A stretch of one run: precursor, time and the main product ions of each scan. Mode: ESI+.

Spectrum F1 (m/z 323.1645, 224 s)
  188.0715(2%)
  282.1377(23%)
  300.1485(100%)
  318.1594(37%)
  323.1637(3%)

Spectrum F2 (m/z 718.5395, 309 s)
  195.0040(14%)
  249.1946(7%)
  475.3524(43%)
  476.0177(5%)
  718.5360(100%)

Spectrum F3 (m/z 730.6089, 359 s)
  195.0036(4%)
  205.2364(3%)
  475.3495(22%)
  487.4248(19%)
  730.6058(100%)

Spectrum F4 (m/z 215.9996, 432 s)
  79.0866(2%)
  87.9771(100%)
  90.9576(2%)
  114.9547(2%)
  115.1554(2%)
  123.0807(5%)
  147.9987(3%)
  173.9887(68%)

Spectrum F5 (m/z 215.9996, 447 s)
  87.9771(100%)
  101.0599(3%)
  111.1164(4%)
  168.8963(2%)
  173.9886(75%)
  175.0350(8%)
  188.9402(3%)
  205.2586(2%)

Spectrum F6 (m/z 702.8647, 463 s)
  90.9768(33%)
  158.9643(45%)
  197.2475(1%)
  226.9519(100%)
  294.9376(6%)
  362.9267(23%)
  430.9136(7%)
  625.5415(1%)

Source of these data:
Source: Bacillus subtilis
Acquired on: Q Exactive
Preparation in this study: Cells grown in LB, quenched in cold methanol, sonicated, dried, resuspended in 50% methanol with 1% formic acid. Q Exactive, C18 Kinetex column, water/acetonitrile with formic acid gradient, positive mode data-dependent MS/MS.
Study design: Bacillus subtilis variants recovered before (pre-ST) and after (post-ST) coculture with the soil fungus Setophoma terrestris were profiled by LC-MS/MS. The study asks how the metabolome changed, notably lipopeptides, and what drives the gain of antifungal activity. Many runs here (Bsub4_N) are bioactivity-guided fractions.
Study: Bacillus-Fungus interaction IV
